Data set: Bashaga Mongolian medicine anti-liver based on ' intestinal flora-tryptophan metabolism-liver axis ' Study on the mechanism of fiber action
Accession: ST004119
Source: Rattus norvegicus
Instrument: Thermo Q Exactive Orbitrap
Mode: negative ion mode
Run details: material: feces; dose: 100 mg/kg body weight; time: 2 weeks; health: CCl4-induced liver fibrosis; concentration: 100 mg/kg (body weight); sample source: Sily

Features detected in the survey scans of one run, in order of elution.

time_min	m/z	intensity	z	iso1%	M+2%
9.32	601.299	5.8e4	-	-	-
9.32	562.103	5.4e4	-	-	-
9.32	485.327	2.4e4	-	-	-
9.32	609.472	2.3e4	-	-	-
9.36	415.179	3.5e5	-	-	-
9.36	398.176	3.3e5	-	-	-
9.36	397.189	3.1e5	-	-	-
9.36	447.189	3.0e5	-	-	-
9.36	467.172	2.5e5	1	38	-
9.36	499.109	2.4e5	1	35	-
9.36	440.186	1.9e5	-	-	-
9.36	443.316	1.6e5	-	-	-
9.36	464.180	1.5e5	-	-	-
9.36	389.155	1.3e5	-	-	-
9.36	467.157	1.2e5	-	-	-
9.36	416.173	1.1e5	-	-	-
9.36	442.166	1.1e5	-	-	-
9.36	449.185	1.1e5	-	-	-
9.36	422.129	9.2e4	-	-	-
9.36	553.315	9.2e4	-	-	-
9.36	363.221	4.2e4	-	-	-
9.36	391.154	3.3e4	-	-	-
9.39	539.335	2.7e5	-	-	-
9.39	433.295	2.1e5	1	26	-
9.39	461.363	1.9e5	1	24	-
9.39	491.338	1.6e5	-	-	-
9.39	545.114	1.5e5	-	-	-
9.39	481.170	1.4e5	-	-	-
9.39	745.434	1.3e5	-	-	-
9.39	463.288	6.9e4	-	-	-
9.39	391.271	6.7e4	-	-	-
9.39	516.099	5.9e4	-	-	-
9.39	453.140	5.5e4	-	-	-
9.39	455.316	5.5e4	-	-	-
9.39	483.166	5.3e4	-	-	-
9.39	265.148	4.5e4	-	-	-
9.39	177.091	4.4e4	-	-	-
9.39	367.231	2.9e4	-	-	-
9.43	571.272	1.6e5	-	-	-
9.43	507.368	1.6e5	1	40	-
9.43	447.311	1.3e5	-	-	-
9.43	527.304	1.2e5	-	-	-
9.43	521.293	1.0e5	-	-	-
9.43	219.946	6.8e4	-	-	-
9.43	567.096	5.5e4	-	-	-
9.43	425.267	4.8e4	-	-	-
9.43	365.200	4.8e4	-	-	-
9.43	621.436	3.6e4	-	-	-
9.43	826.558	2.9e4	-	-	-
9.43	677.523	2.9e4	-	-	-
9.47	543.278	2.8e5	-	-	-
9.47	667.421	2.5e5	1	39	-
9.47	578.247	2.4e5	-	-	-
9.47	459.273	1.8e5	-	-	-
9.47	595.237	1.8e5	-	-	-
9.47	608.188	1.6e5	-	-	-
9.47	216.880	1.5e5	-	-	-
9.47	496.328	1.0e5	-	-	-
9.47	522.391	9.6e4	-	-	-
9.47	394.890	9.3e4	-	-	-
9.47	631.213	7.8e4	-	-	-
9.47	336.254	6.7e4	-	-	-
9.47	152.885	6.5e4	-	-	-
9.47	240.902	4.1e4	-	-	-
9.47	178.839	3.5e4	-	-	-
9.50	491.211	3.7e5	-	-	-
9.50	173.925	2.1e5	-	-	-
9.50	150.888	2.0e5	-	-	-
9.50	413.268	1.7e5	-	-	-
9.50	118.898	1.6e5	-	-	-
9.50	583.458	1.5e5	-	-	-
9.50	129.935	1.2e5	-	-	-
9.50	488.155	9.9e4	-	-	-
9.50	136.862	9.1e4	-	-	-
9.50	336.859	8.9e4	-	-	-
9.50	463.216	8.0e4	-	-	-
9.50	425.339	7.8e4	-	-	-
9.50	138.889	6.5e4	-	-	-
9.50	490.152	5.7e4	-	-	-
9.50	338.859	5.3e4	-	-	-
9.50	405.301	5.1e4	-	-	-
9.50	345.244	4.8e4	-	-	-
9.50	164.835	4.7e4	-	-	-
9.50	145.930	4.6e4	-	-	-
9.50	439.285	4.5e4	-	-	-
9.50	307.856	4.5e4	-	-	-
9.50	195.138	4.3e4	-	-	-
9.50	220.872	3.9e4	-	-	-
9.50	174.863	3.5e4	-	-	-
9.50	157.930	3.4e4	-	-	-
9.50	472.833	3.1e4	-	-	-
9.50	479.283	2.8e4	-	-	-
9.50	662.475	2.6e4	-	-	-
9.54	389.270	3.6e5	1	27	-
9.54	551.344	2.0e5	1	31	-
9.54	409.296	1.3e5	-	-	-
9.54	312.254	8.0e4	-	-	-
9.54	361.259	7.3e4	-	-	-
9.54	293.249	6.8e4	-	-	-
9.54	235.926	5.2e4	-	-	-
9.54	124.890	5.2e4	-	-	-
9.54	603.426	3.7e4	-	-	-
9.54	531.374	3.2e4	-	-	-
9.54	182.896	2.8e4	-	-	-
9.54	441.268	2.7e4	-	-	-
9.54	325.111	2.6e4	-	-	-
9.57	257.212	3.6e5	1	15	-
9.57	533.257	1.7e5	1	29	-
9.57	475.327	1.4e5	1	42	-
9.57	511.305	1.2e5	-	-	-
9.57	477.358	9.4e4	-	-	-
9.57	215.868	8.9e4	-	-	-
9.57	258.916	8.4e4	-	-	-
9.57	217.865	5.3e4	-	-	-
9.57	225.897	4.5e4	-	-	-
9.57	157.862	4.1e4	-	-	-
9.57	577.277	3.6e4	-	-	-
9.57	493.353	3.1e4	-	-	-
9.57	480.341	3.0e4	-	-	-
9.57	146.024	3.0e4	-	-	-
9.57	246.864	2.5e4	-	-	-
9.61	401.270	2.8e5	1	30	-
9.61	538.323	2.6e5	1	16	-
9.61	342.114	2.0e5	-	-	-
9.61	473.327	1.9e5	-	-	-
9.61	591.319	1.8e5	1	34	-
9.61	506.324	1.7e5	-	-	-
9.61	447.348	1.0e5	-	-	-
9.61	119.906	5.5e4	-	-	-
9.61	247.941	4.6e4	-	-	-
9.61	316.779	2.7e4	-	-	-
9.65	457.332	1.1e5	-	-	-
9.65	535.400	9.6e4	1	36	-
9.65	655.346	8.3e4	-	-	-
9.65	501.320	8.2e4	1	33	-
9.65	493.263	6.2e4	-	-	-
9.68	146.937	4.8e5	-	-	-
9.68	426.172	4.6e5	-	-	-
9.68	112.984	4.0e5	-	-	-
9.68	416.143	3.3e5	-	-	-
9.68	537.320	2.6e5	-	-	-
9.68	443.174	2.1e5	-	-	-
9.68	473.363	1.6e5	1	36	-
9.68	445.174	1.3e5	-	-	-
9.68	511.343	9.8e4	-	-	-
9.68	701.374	8.3e4	-	-	-
9.68	447.312	7.8e4	-	-	-
9.68	462.079	5.9e4	-	-	-
9.68	529.320	4.2e4	-	-	-
9.72	325.275	2.2e5	1	17	-
9.72	585.352	2.1e5	1	31	-
9.72	554.309	1.9e5	-	-	-
9.72	569.257	1.8e5	-	-	-
9.72	636.349	1.6e5	1	45	-
9.72	640.292	1.4e5	-	-	-
9.72	513.319	1.2e5	-	-	-
9.72	559.401	8.6e4	-	-	-
9.72	558.333	7.2e4	-	-	-
9.72	508.340	6.9e4	-	-	-
9.72	437.327	6.5e4	-	-	-
9.72	668.286	6.3e4	-	-	-
9.72	552.254	5.3e4	-	-	-
9.72	215.001	5.2e4	-	-	-
9.72	526.328	4.5e4	-	-	-
9.72	371.226	4.3e4	-	-	-
9.72	189.931	2.6e4	-	-	-
9.75	467.314	3.3e5	1	24	30
9.75	494.333	2.6e5	1	23	-
9.75	313.111	2.3e5	-	-	-
9.75	342.114	1.9e5	-	-	-
9.75	388.307	1.3e5	-	-	-
9.75	146.923	1.1e5	-	-	-
9.75	419.317	8.7e4	-	-	-
9.75	332.085	7.4e4	-	-	-
9.75	573.415	6.0e4	-	-	-
9.75	552.372	4.8e4	-	-	-
9.75	425.270	4.1e4	-	-	-
9.75	535.309	3.9e4	-	-	-
9.75	704.336	3.5e4	-	-	-
9.75	349.275	2.7e4	-	-	-
9.79	339.215	4.6e5	1	16	-
9.79	321.243	1.1e5	-	-	-
9.79	396.092	1.0e5	-	-	-
9.79	163.912	4.6e4	-	-	-
9.79	507.314	4.3e4	-	-	-
9.79	441.301	3.1e4	-	-	-
9.79	637.468	2.4e4	-	-	-
9.82	371.153	2.4e5	-	-	-
9.82	564.239	1.1e5	-	-	-
9.82	356.281	1.0e5	-	-	-
9.82	618.209	8.3e4	-	-	-
9.82	326.903	8.0e4	-	-	-
9.82	152.886	7.2e4	-	-	-
9.82	605.441	6.2e4	1	37	-
9.82	350.270	5.4e4	-	-	-
9.82	571.400	2.8e4	-	-	-
9.86	475.342	3.4e5	1	33	-
9.86	418.296	2.3e5	-	-	-
9.86	595.385	2.2e5	1	40	-
9.86	118.926	2.0e5	-	-	-
